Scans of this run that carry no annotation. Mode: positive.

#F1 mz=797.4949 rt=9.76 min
    368.4342;176
    406.4004;256
    413.3207;195
    453.2917;624
    539.3089;940
    540.3690;231
    625.3314;858
    626.3491;309
    711.3912;1000
    712.4945;350
    760.7667;146
    777.6254;176
    778.4781;197
    795.5609;642

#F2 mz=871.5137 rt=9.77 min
    215.2741;356
    429.2884;694
    430.2002;156
    443.2953;954
    444.3374;142
    557.4670;161
    571.5123;309
    643.5115;219
    657.4973;1000
    658.4810;236
    767.4294;128
    785.4236;939
    786.4760;261
    853.6226;127

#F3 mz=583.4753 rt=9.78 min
    371.1927;51
    546.4819;38
    547.6631;47
    563.7787;124
    564.4794;1000
    565.4708;331
    566.4841;83
    567.4711;48
    581.6014;118

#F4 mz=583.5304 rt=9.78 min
    371.3181;50
    505.5016;34
    523.3152;32
    546.5850;50
    547.4802;38
    549.3994;34
    563.5239;149
    564.5052;1000
    565.5642;307
    566.5303;122
    567.4651;46
    581.4279;160

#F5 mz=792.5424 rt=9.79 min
    326.9526;306
    406.3580;625
    407.3888;647
    412.9607;206
    431.2191;344
    498.8890;439
    517.2017;334
    584.9206;479
    671.0422;344
    689.1373;345
    757.5691;1000
    758.6349;352
    775.1085;857
    776.2278;336

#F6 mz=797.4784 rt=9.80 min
    367.3260;154
    413.4807;211
    453.3499;656
    539.3054;849
    540.2908;156
    625.3585;669
    626.3430;184
    711.3345;1000
    712.4136;358
    763.4797;187
    777.5530;181
    778.5635;185
    779.5837;137
    795.6727;789

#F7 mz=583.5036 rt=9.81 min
    505.4436;25
    546.6252;16
    563.5078;37
    564.5433;462
    565.5645;163
    566.5363;29
    567.3472;18
    581.4039;33
    583.5038;1000

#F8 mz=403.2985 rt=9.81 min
    275.3438;110
    339.2029;112
    341.1348;228
    343.2886;111
    344.3890;94
    358.4427;351
    359.3729;101
    361.2735;97
    383.3716;252
    384.1787;325
    385.3319;1000
    386.3214;289
    387.3946;118
    401.4340;538

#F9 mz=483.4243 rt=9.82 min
    283.2832;99
    284.3423;38
    337.3247;56
    415.4649;72
    421.3023;50
    423.3701;53
    446.7543;37
    463.3965;96
    464.4139;112
    465.4387;1000
    466.3694;280
    467.3338;112
    481.2951;118

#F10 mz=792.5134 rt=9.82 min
    326.9487;273
    406.4554;850
    407.3737;811
    412.8273;274
    431.1797;346
    498.9327;382
    517.2332;313
    584.9695;388
    670.9910;508
    689.1712;308
    756.8937;290
    757.6097;867
    775.1463;1000
    776.2271;303

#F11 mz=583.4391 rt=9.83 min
    546.3675;27
    563.7168;50
    564.5363;489
    565.5090;140
    566.5843;41
    581.5834;36
    583.4415;1000

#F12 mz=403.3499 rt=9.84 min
    151.1760;156
    275.1062;89
    291.2827;90
    341.1964;166
    343.4237;140
    344.3611;125
    358.4229;386
    359.3346;200
    383.4616;287
    385.3763;1000
    386.3592;418
    387.2146;249
    388.1301;152
    401.3875;994

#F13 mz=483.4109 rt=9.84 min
    283.1886;86
    337.2766;52
    421.3194;78
    422.3546;37
    423.2951;51
    463.5272;63
    464.3973;69
    465.4670;1000
    466.4310;260
    467.4890;62
    481.3647;143

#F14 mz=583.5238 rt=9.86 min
    545.5385;31
    546.3835;48
    563.6339;151
    564.5464;1000
    565.4464;288
    566.6567;89
    581.5014;75

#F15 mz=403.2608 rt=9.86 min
    257.2711;122
    325.0247;113
    341.3130;203
    343.3236;192
    345.2824;124
    356.3388;112
    358.4273;394
    359.1179;136
    366.6554;167
    383.3448;270
    385.2663;1000
    386.3098;350
    388.1691;286
    401.4016;640

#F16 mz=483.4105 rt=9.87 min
    283.2265;89
    337.1283;66
    413.3972;47
    415.4156;74
    421.4551;61
    423.3271;35
    424.4632;43
    447.3482;53
    463.3871;88
    464.5645;193
    465.4034;1000
    466.3384;322
    467.4237;102
    481.4595;107

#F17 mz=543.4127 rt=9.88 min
    211.2225;112
    229.1811;275
    311.3127;40
    329.3575;120
    339.1842;150
    347.3322;62
    357.1732;84
    421.4971;60
    439.3511;375
    443.3692;1000
    444.4348;37
    457.3159;917
    458.3960;32
    525.4368;130

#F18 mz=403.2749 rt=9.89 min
    257.3179;72
    267.2005;71
    278.2628;62
    341.1891;157
    343.1556;109
    344.0974;74
    358.3282;498
    383.3322;387
    384.4489;578
    385.3465;1000
    386.4015;382
    387.3390;100
    388.4107;275
    401.4496;775

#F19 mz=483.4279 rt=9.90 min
    283.2263;171
    357.3866;51
    413.3578;62
    415.4635;93
    421.3546;90
    422.5023;53
    423.4229;61
    447.4342;47
    463.3122;82
    464.3317;148
    465.3338;1000
    466.4242;372
    467.5068;133
    481.3451;184

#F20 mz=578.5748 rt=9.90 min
    543.4329;1000
    544.4600;206
    561.3127;292
    562.3577;61

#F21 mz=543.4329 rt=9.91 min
    211.1512;117
    229.1894;285
    297.2457;48
    329.3402;103
    339.2504;133
    357.2192;105
    421.4014;71
    439.3008;400
    440.3018;54
    443.3898;929
    444.4276;143
    457.3181;1000
    458.3490;175
    525.4543;75

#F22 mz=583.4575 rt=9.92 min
    505.1554;33
    546.5403;41
    563.9425;188
    564.5673;1000
    565.5815;281
    566.5198;81
    567.4391;38
    581.4094;86

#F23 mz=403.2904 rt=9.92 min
    257.1418;58
    341.1468;214
    343.2954;92
    355.0626;71
    356.2394;87
    358.3520;170
    365.3586;66
    383.2227;139
    384.2837;238
    385.3965;373
    386.3036;105
    388.2290;73
    401.3139;424
    403.2953;1000

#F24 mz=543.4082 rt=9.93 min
    211.1368;159
    215.1308;48
    229.2071;303
    247.2473;51
    297.2676;66
    329.3305;130
    339.3285;146
    357.2823;116
    421.3719;79
    439.3710;392
    443.4328;1000
    444.3307;63
    457.3792;979
    525.4343;161

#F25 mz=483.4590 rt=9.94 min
    283.2617;69
    337.2462;115
    415.3284;95
    421.2255;152
    422.3289;73
    423.2616;89
    447.2934;57
    449.1566;78
    463.4544;116
    464.4131;110
    465.4227;1000
    466.4497;353
    467.4159;129
    481.4039;200

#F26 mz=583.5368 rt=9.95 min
    399.3199;37
    505.3691;38
    545.4847;37
    546.6103;46
    547.4483;35
    563.7253;171
    564.5262;1000
    565.5185;359
    566.3282;48
    567.0948;33
    581.4916;69

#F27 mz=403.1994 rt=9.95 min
    303.2484;110
    341.0910;326
    342.2230;157
    345.3971;168
    357.0507;119
    358.4235;613
    359.3528;164
    368.3867;119
    383.4064;569
    384.4538;447
    385.3465;1000
    386.3640;395
    388.2104;369
    401.4062;608

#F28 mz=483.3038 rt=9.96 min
    123.1212;50
    283.2254;122
    337.2794;78
    413.3252;51
    415.3631;60
    421.2174;83
    423.3766;79
    424.3620;52
    463.3870;153
    464.7555;290
    465.4385;1000
    466.3471;367
    467.3703;128
    481.4663;265

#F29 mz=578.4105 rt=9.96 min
    543.4186;1000
    544.5173;162
    561.2712;283
    562.4184;50

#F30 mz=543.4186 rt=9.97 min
    211.1346;104
    229.1500;316
    329.2660;113
    339.1615;142
    347.2774;51
    357.3346;94
    421.3486;103
    439.3215;419
    440.3665;66
    443.3568;874
    444.4283;114
    457.3196;1000
    458.2383;142
    525.4426;136

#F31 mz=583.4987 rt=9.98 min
    371.4344;38
    546.5305;57
    547.6358;47
    563.5443;58
    564.5521;1000
    565.5523;283
    566.5367;61
    567.2743;39
    581.5225;102

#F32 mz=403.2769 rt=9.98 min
    151.1530;108
    215.2428;108
    341.2091;289
    342.3029;104
    355.2437;134
    356.4029;145
    359.3210;125
    369.1999;106
    383.4165;603
    384.4519;486
    385.2189;501
    386.2339;350
    388.2553;260
    401.3676;1000

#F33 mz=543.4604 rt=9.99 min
    211.2280;120
    229.1371;240
    247.2432;44
    315.2062;52
    329.3070;80
    339.3367;102
    357.3493;64
    421.3925;66
    439.2981;435
    443.3492;1000
    444.4627;107
    457.3879;979
    458.2839;61
    525.4009;194

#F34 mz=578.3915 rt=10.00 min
    543.4594;1000
    544.4871;150
    561.3641;276
    562.4703;36

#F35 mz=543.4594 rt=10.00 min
    193.2014;45
    211.2320;140
    229.2858;312
    297.2584;46
    329.3250;105
    339.2953;150
    357.2163;75
    421.4058;71
    439.4217;455
    443.2898;971
    444.3165;142
    457.2964;1000
    458.4501;141
    525.4787;106

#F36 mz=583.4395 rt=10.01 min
    371.4166;43
    483.3006;32
    546.6222;100
    547.4189;42
    563.9375;254
    564.5929;1000
    565.5355;275
    566.5013;117
    567.3228;36
    581.4961;126

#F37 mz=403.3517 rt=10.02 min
    215.2099;123
    329.1260;195
    340.7632;151
    343.2013;162
    357.2292;126
    358.3689;733
    359.3073;196
    365.7511;121
    367.3944;124
    383.3185;647
    384.3522;287
    385.3363;774
    388.2221;239
    401.3549;1000

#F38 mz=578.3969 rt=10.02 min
    543.4938;1000
    544.4966;150
    561.2736;305
    562.3696;48

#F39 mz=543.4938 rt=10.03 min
    211.2151;107
    229.2465;259
    297.2242;59
    329.2617;94
    339.3351;107
    357.2890;81
    421.3372;74
    439.3515;375
    440.2682;47
    443.3941;849
    444.5456;109
    457.3744;1000
    458.4358;110
    525.4094;108

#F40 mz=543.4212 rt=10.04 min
    229.2469;273
    329.3260;147
    339.2710;149
    347.3048;36
    357.2612;103
    421.4218;45
    439.3688;414
    440.4725;33
    443.3627;1000
    444.2640;78
    457.4800;968
    458.4075;76
    470.4290;43
    525.4389;129

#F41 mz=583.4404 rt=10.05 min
    371.2776;37
    505.3907;45
    523.8218;59
    546.3787;78
    547.3743;35
    563.8497;240
    564.6121;1000
    565.5510;453
    566.4803;128
    567.5034;70
    581.5551;177

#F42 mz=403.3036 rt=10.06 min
    329.2167;166
    333.2966;122
    341.2419;244
    343.2944;264
    344.2203;143
    355.1831;112
    358.3779;717
    367.4220;185
    383.2948;502
    384.4118;644
    385.2661;1000
    386.2819;266
    388.2698;335
    401.4541;887

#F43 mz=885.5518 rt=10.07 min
    215.1701;156
    429.4515;167
    443.4583;1000
    444.4229;197
    457.4460;207
    571.4123;237
    653.5410;161
    657.4282;510
    671.4724;861
    672.6281;166
    739.6545;146
    799.5541;476
    800.5432;189
    867.5950;257

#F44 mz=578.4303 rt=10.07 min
    543.4868;1000
    544.5009;194
    560.7937;45
    561.4131;269
    562.5046;54

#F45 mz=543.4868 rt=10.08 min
    211.2102;136
    229.2093;328
    297.3392;77
    329.2482;89
    339.2487;125
    357.2942;103
    421.3160;65
    439.3018;339
    440.2860;68
    443.4172;916
    444.3790;171
    457.3178;1000
    458.4630;173
    525.4590;115

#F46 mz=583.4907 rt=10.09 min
    371.3514;62
    411.4566;35
    505.4691;43
    507.4138;31
    546.4667;96
    547.5173;38
    549.5844;37
    563.5628;149
    564.5544;1000
    565.4346;354
    566.4650;127
    567.4856;86
    581.5926;266

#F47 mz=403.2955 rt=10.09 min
    133.1504;116
    285.2624;137
    327.2027;140
    329.2380;135
    341.1342;327
    342.1649;135
    343.3559;161
    367.3911;160
    383.3786;592
    384.3541;622
    385.3502;1000
    386.3747;355
    388.2660;223
    401.3382;833

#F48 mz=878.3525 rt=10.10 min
    240.9402;336
    326.9089;583
    345.1588;291
    412.8389;521
    431.2898;463
    498.8594;671
    517.2093;643
    585.0256;667
    603.2029;398
    670.9451;831
    689.1590;365
    756.9750;522
    775.1441;410
    861.1806;1000

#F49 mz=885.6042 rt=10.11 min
    215.1089;189
    443.3807;1000
    444.4784;128
    457.2917;191
    511.5458;111
    571.4878;253
    657.5228;485
    671.5172;742
    672.5920;199
    739.4225;122
    799.4783;441
    800.5867;158
    849.4863;154
    867.6592;231

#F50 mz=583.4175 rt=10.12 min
    279.1690;33
    371.2523;81
    399.3503;40
    505.4046;42
    545.7267;61
    546.5522;86
    547.3615;47
    548.5211;33
    563.5018;136
    564.6386;1000
    565.5309;275
    566.5159;109
    581.5074;178

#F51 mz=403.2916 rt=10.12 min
    313.2253;85
    339.3517;156
    341.2730;150
    342.1485;105
    358.4005;701
    359.3205;92
    367.3737;130
    383.2636;396
    384.4341;463
    385.3413;937
    386.4174;318
    387.3779;162
    388.2642;263
    401.4238;1000

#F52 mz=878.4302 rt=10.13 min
    240.9379;470
    326.9196;748
    412.9379;625
    431.1530;536
    498.9301;808
    517.2137;937
    584.9826;892
    603.2843;525
    671.0210;944
    689.2443;449
    756.9208;621
    775.2320;513
    861.2119;1000
    862.1025;427

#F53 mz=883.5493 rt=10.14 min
    453.4082;331
    539.3243;745
    540.4355;215
    625.2820;838
    626.4086;320
    627.4323;100
    711.3941;754
    712.3480;341
    797.3985;1000
    798.3842;338
    799.4926;135
    864.0684;236
    865.2509;213
    881.6894;331

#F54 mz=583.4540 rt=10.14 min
    315.2315;41
    327.3142;124
    371.3933;96
    521.3394;89
    523.5370;74
    525.5287;44
    546.3654;104
    547.2271;52
    563.6800;187
    564.5792;1000
    565.4971;393
    566.4428;155
    567.5151;90
    581.4548;384

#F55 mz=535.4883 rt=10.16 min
    133.1046;390
    177.1063;350
    195.1902;41
    221.1884;108
    265.2002;95
    283.2025;1000
    284.2900;122
    297.2975;97
    341.2291;514
    342.3284;121
    385.2455;312
    386.2841;67
    447.3992;155
    491.4015;114

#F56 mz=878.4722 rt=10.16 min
    241.0997;307
    327.0004;577
    345.2723;310
    412.7957;633
    431.2391;468
    498.8702;809
    517.1904;798
    585.0294;834
    603.1979;549
    670.9006;963
    689.1949;380
    756.9533;615
    775.2486;458
    861.2007;1000

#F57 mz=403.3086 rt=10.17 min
    151.1666;128
    341.1089;241
    343.2969;185
    345.3478;195
    358.3365;619
    365.3731;145
    367.3761;94
    383.4682;457
    384.3434;341
    385.4067;754
    386.4275;300
    387.2505;182
    388.1233;125
    401.3356;1000

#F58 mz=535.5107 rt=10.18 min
    133.1479;375
    177.2159;352
    195.2505;52
    221.2054;87
    253.3004;53
    265.2883;90
    283.1754;1000
    284.2076;127
    297.2742;77
    341.3155;548
    342.3702;106
    385.3669;270
    447.3761;164
    491.5654;110

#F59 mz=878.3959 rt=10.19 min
    240.9353;479
    326.9576;735
    345.1506;390
    412.9111;708
    431.1448;622
    498.9359;999
    517.1885;857
    585.0864;962
    603.2282;620
    671.0684;1000
    689.2007;460
    757.0600;645
    775.2252;499
    861.2202;990

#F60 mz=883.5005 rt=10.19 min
    453.2996;337
    539.2866;639
    540.3198;203
    585.1955;93
    625.4078;862
    626.4386;208
    711.4495;602
    712.5594;115
    797.4855;1000
    798.4629;399
    799.3881;106
    864.5414;104
    865.6120;196
    881.6091;179

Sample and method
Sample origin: Halalkaliarchaeum desulfuricum
MS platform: LTQ XL
Preparation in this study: Freeze-dried biomass extracted by modified Bligh-Dyer, redissolved in hexane:isopropanol:water, analysed by normal-phase HPLC-ion trap MS (LTQ XL).
Material: archaeal biomass lipid extract
Setting: hypersaline lake isolate
Study: Lipidome of archaea From Hypersaline Lakes2
